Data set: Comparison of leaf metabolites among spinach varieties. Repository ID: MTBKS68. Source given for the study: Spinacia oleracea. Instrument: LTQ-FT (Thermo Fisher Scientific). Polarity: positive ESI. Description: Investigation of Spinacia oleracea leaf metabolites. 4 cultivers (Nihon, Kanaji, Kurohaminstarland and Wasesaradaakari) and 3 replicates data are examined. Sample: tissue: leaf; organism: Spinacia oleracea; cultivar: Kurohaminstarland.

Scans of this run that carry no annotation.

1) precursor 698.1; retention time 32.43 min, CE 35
{(260.1 10),(261.2 9),(330.1 14),(331.2 14),(345.1 92),(346.1 100),(353.0 16),(354.0 13)}

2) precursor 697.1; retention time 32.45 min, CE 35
{(260.1 9),(330.1 13),(345.1 100),(353.0 14)}

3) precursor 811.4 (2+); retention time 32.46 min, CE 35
{(666.2 12),(666.8 5),(680.3 61),(681.0 20),(722.8 17),(723.5 7),(727.8 4),(736.8 100),(737.4 28),(788.4 18),(789.2 5),(793.6 11),(995.5 4),(1065.7 5),(1066.5 7),(1164.5 7),(1165.5 22),(1166.5 7),(1222.5 9)}

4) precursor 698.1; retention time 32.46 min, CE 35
{(260.2 11),(261.1 6),(330.1 14),(331.1 11),(345.1 100),(346.1 95),(353.0 12),(354.1 16)}

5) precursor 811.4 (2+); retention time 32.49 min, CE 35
{(666.2 17),(667.0 7),(679.8 10),(680.5 61),(681.4 5),(722.8 15),(723.5 5),(736.7 100),(737.5 40),(788.5 24),(793.5 10),(1066.5 8),(1164.7 10),(1165.5 19),(1166.5 5),(1222.5 11)}

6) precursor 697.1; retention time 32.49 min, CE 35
{(260.2 8),(330.0 15),(345.0 100),(353.0 15)}

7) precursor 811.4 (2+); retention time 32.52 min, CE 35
{(666.4 17),(680.2 49),(681.0 10),(723.0 16),(728.0 8),(736.3 12),(737.0 100),(737.8 5),(788.6 21),(793.6 14),(1066.5 7),(1164.5 9),(1165.5 20),(1166.6 6),(1222.6 7)}

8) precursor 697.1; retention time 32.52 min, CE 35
{(260.2 9),(330.0 17),(345.1 100),(353.0 13)}

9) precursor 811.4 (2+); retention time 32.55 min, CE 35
{(666.3 12),(667.1 4),(680.3 58),(722.8 15),(723.6 5),(728.0 5),(736.8 100),(737.4 33),(788.6 19),(793.6 12),(802.1 4),(995.5 4),(1066.5 6),(1164.7 11),(1165.5 17),(1166.5 6),(1222.6 8)}

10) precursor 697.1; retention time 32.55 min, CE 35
{(260.1 9),(330.1 12),(345.1 100),(353.1 14)}

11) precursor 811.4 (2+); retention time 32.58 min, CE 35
{(665.7 5),(666.4 16),(680.4 77),(681.5 4),(722.7 15),(723.5 6),(736.8 100),(737.5 36),(788.2 19),(789.1 7),(793.9 9),(994.4 4),(995.5 5),(1065.5 5),(1066.6 11),(1164.6 12),(1165.5 23),(1166.6 12),(1221.7 5),(1222.6 12)}

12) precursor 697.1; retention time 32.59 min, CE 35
{(260.1 7),(330.1 11),(345.0 100),(353.0 14)}

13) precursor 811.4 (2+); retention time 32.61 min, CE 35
{(666.2 10),(680.2 41),(680.9 17),(722.8 11),(723.5 4),(728.3 7),(736.9 100),(738.0 5),(788.3 16),(789.0 6),(793.6 7),(1066.5 7),(1164.7 7),(1165.5 12),(1222.5 7)}

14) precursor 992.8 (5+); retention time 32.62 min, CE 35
{(666.0 18),(700.6 70),(741.5 20),(755.4 13),(756.3 14),(764.4 42),(821.0 52),(829.4 26),(836.0 21),(863.8 21),(892.5 41),(909.1 15),(911.9 70),(918.0 15),(934.6 54),(941.1 12),(944.6 73),(949.3 59),(1017.6 12),(1048.2 54),(1064.7 67),(1104.5 100),(1105.1 64),(1107.2 100),(1114.1 20),(1144.8 61),(1145.5 15),(1188.0 31),(1188.9 25),(1199.3 15),(1236.3 26),(1245.8 47),(1274.6 23),(1292.7 22),(1376.6 77),(1567.8 20)}

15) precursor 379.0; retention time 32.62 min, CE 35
{(310.0 29),(311.0 100)}

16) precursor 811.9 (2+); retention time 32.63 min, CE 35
{(666.1 11),(667.0 21),(680.2 34),(680.9 53),(723.2 23),(724.0 5),(728.5 5),(736.9 81),(737.5 100),(738.3 6),(788.9 34),(793.7 6),(794.4 8),(802.6 6),(1066.5 6),(1067.5 7),(1164.5 7),(1165.6 15),(1166.5 18),(1167.6 5),(1222.6 5),(1223.6 9)}

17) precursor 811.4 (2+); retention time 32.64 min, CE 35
{(666.3 17),(667.0 5),(680.4 77),(723.0 17),(728.2 8),(736.8 100),(737.5 31),(788.3 26),(789.1 6),(793.6 12),(794.2 5),(1065.5 6),(1066.5 10),(1164.5 10),(1165.5 19),(1166.6 5),(1221.7 5),(1222.5 8)}

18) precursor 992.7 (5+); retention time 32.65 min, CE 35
{(397.0 10),(700.2 44),(737.1 13),(753.1 9),(755.9 54),(764.6 20),(769.0 18),(794.8 12),(805.1 11),(812.9 10),(821.0 36),(830.3 17),(893.1 18),(918.1 13),(935.0 14),(949.1 15),(949.7 17),(1003.5 19),(1048.1 32),(1063.4 14),(1064.7 13),(1074.0 24),(1106.9 100),(1114.1 10),(1116.8 24),(1144.7 42),(1168.0 13),(1182.4 21),(1187.5 31),(1188.3 17),(1207.3 20),(1236.3 10),(1273.8 54),(1275.8 10),(1376.8 82),(1399.6 12)}

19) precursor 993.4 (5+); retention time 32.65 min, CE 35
{(699.4 14),(700.3 18),(701.1 31),(755.9 13),(756.7 16),(764.7 44),(765.6 21),(820.8 21),(821.7 29),(830.9 13),(911.9 27),(918.0 13),(934.7 29),(944.9 52),(949.0 28),(949.8 17),(1048.5 59),(1049.2 33),(1064.7 30),(1065.7 29),(1104.9 100),(1105.9 37),(1107.5 51),(1108.3 13),(1145.2 34),(1187.9 12),(1188.9 26),(1189.7 17),(1207.6 19),(1236.3 48),(1237.2 15),(1246.2 17),(1274.0 32),(1274.9 23),(1367.9 13),(1377.0 71)}

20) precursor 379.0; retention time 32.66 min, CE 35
{(310.0 29),(310.9 100)}

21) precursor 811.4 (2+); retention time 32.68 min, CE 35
{(665.8 4),(666.5 13),(679.8 13),(680.5 60),(722.9 16),(728.5 5),(736.7 100),(737.4 37),(788.5 25),(793.2 6),(794.0 8),(1065.4 4),(1066.4 8),(1164.4 11),(1165.5 18),(1166.6 6),(1221.4 4),(1222.5 8),(1223.5 4)}

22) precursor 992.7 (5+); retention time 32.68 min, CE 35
{(700.2 27),(700.8 25),(736.8 25),(764.3 13),(793.1 11),(821.0 41),(830.4 32),(831.1 14),(878.0 11),(879.0 12),(892.4 17),(893.2 21),(911.5 12),(917.8 23),(934.5 18),(945.2 20),(949.1 34),(949.8 14),(1009.1 11),(1048.1 71),(1048.8 22),(1064.6 26),(1104.9 100),(1107.0 20),(1107.6 29),(1114.7 11),(1144.6 29),(1187.8 21),(1189.0 17),(1204.4 35),(1207.2 12),(1236.0 39),(1248.6 14),(1273.7 28),(1376.4 71),(1377.7 13)}

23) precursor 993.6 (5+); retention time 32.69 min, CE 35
{(699.3 22),(700.8 40),(701.5 22),(737.0 29),(764.5 38),(765.3 33),(821.1 58),(822.0 20),(831.2 17),(892.8 23),(912.0 34),(918.4 22),(934.7 27),(935.4 19),(945.0 32),(949.3 43),(950.0 30),(1048.4 66),(1049.0 47),(1065.4 38),(1104.9 100),(1105.8 66),(1107.4 39),(1108.1 61),(1114.5 19),(1145.6 26),(1188.8 33),(1189.8 24),(1207.4 26),(1208.2 21),(1236.3 52),(1237.2 20),(1274.5 39),(1275.2 28),(1377.0 63),(1377.8 36)}

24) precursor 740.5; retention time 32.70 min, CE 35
{(599.4 100)}

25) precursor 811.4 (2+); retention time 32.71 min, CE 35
{(666.2 7),(680.3 56),(722.8 11),(727.9 5),(736.9 100),(737.9 5),(788.5 15),(793.2 6),(794.0 6),(1066.5 6),(1164.4 6),(1165.5 17),(1166.5 6),(1222.5 8)}

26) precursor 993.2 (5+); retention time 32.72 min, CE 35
{(700.6 27),(736.7 16),(756.0 10),(764.4 26),(765.2 15),(820.9 26),(821.6 22),(849.8 11),(892.7 10),(911.7 16),(918.2 20),(934.7 13),(935.3 10),(944.5 15),(949.1 28),(949.7 25),(1031.4 11),(1048.4 86),(1049.3 14),(1064.7 31),(1065.6 10),(1104.8 100),(1105.7 31),(1107.0 35),(1107.8 16),(1145.4 17),(1188.4 21),(1189.2 18),(1207.4 24),(1235.5 10),(1236.2 19),(1245.5 18),(1274.2 50),(1368.0 9),(1376.2 12),(1376.9 56)}

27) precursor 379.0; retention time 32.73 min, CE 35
{(310.1 47),(311.0 100)}

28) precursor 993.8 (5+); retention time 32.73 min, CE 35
{(699.7 25),(700.7 35),(701.5 14),(756.0 22),(764.8 47),(765.6 18),(821.2 42),(822.1 15),(893.3 16),(911.8 25),(918.5 37),(934.8 23),(935.6 25),(944.8 44),(945.5 31),(949.3 43),(950.2 31),(1048.4 38),(1049.2 54),(1064.8 19),(1065.7 31),(1104.9 100),(1105.8 77),(1107.8 69),(1114.9 15),(1145.5 16),(1188.4 16),(1189.2 15),(1189.8 19),(1207.5 18),(1208.5 27),(1235.9 30),(1236.8 36),(1274.6 84),(1377.2 47),(1378.0 30)}

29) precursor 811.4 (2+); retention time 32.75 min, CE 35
{(666.3 17),(667.0 6),(680.2 53),(681.0 19),(722.7 18),(728.2 7),(736.8 100),(737.4 26),(738.1 5),(788.3 14),(788.9 9),(793.6 10),(1065.5 4),(1066.5 7),(1164.4 7),(1165.5 19),(1166.5 6),(1221.7 5),(1222.5 8)}

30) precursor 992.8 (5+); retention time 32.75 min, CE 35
{(666.4 10),(700.7 14),(755.9 10),(764.6 42),(821.2 34),(822.1 9),(830.8 13),(850.2 14),(892.4 13),(893.2 13),(911.8 14),(918.2 14),(934.6 17),(944.7 31),(949.2 32),(1048.3 56),(1049.2 17),(1064.7 23),(1104.4 20),(1105.0 100),(1106.0 13),(1107.0 36),(1107.7 28),(1114.0 9),(1114.8 12),(1145.0 21),(1188.8 18),(1189.9 9),(1207.3 19),(1208.1 13),(1236.0 29),(1236.9 14),(1274.0 32),(1274.8 19),(1376.5 31),(1377.3 11)}

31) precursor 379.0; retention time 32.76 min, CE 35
{(310.1 41),(311.0 100)}

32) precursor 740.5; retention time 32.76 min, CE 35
{(599.4 100)}

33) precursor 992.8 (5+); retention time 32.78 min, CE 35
{(699.1 20),(700.5 52),(756.1 24),(764.6 59),(821.2 40),(830.7 16),(878.1 10),(892.7 19),(906.7 10),(911.8 10),(918.2 25),(934.8 28),(944.8 26),(949.1 29),(950.1 14),(1048.4 84),(1049.4 14),(1064.7 31),(1104.8 96),(1105.7 42),(1107.5 100),(1112.6 12),(1144.8 19),(1145.4 29),(1187.6 15),(1189.0 17),(1189.8 11),(1207.7 21),(1235.9 33),(1236.9 13),(1273.9 26),(1274.7 13),(1367.2 10),(1368.1 13),(1376.5 53),(1377.3 32)}

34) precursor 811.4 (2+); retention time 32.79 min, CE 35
{(666.2 11),(667.0 6),(680.4 60),(681.3 6),(722.7 13),(723.4 7),(728.1 7),(736.8 100),(737.6 28),(788.5 25),(793.8 11),(802.1 5),(995.4 4),(1066.5 8),(1164.4 8),(1165.6 20),(1166.6 5),(1222.5 9)}

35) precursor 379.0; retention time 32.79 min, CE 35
{(310.0 33),(311.0 100)}

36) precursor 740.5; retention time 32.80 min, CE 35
{(599.5 100)}

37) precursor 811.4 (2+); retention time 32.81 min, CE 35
{(666.1 13),(666.8 6),(679.8 11),(680.4 54),(722.9 12),(728.0 6),(736.4 18),(737.0 100),(788.5 25),(793.5 9),(1066.5 7),(1164.5 9),(1165.5 15),(1166.5 6),(1222.5 6)}

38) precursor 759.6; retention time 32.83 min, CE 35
{(275.1 15),(281.9 9),(478.3 51),(479.3 36),(496.4 85),(497.5 31),(502.6 100),(503.5 17),(514.2 9),(520.4 24),(565.4 9),(576.7 5),(579.6 11),(581.3 19),(597.2 8),(605.0 17),(618.7 12),(625.9 18),(715.2 8),(716.2 11),(742.3 8),(751.0 26)}

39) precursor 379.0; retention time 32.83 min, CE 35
{(310.0 31),(311.0 100)}

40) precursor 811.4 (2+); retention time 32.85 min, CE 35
{(666.3 17),(680.2 54),(681.0 18),(722.9 16),(727.8 6),(736.7 100),(737.5 39),(788.3 17),(789.0 7),(793.7 9),(995.4 4),(1066.4 8),(1164.5 9),(1165.5 17),(1166.5 5),(1222.6 9)}
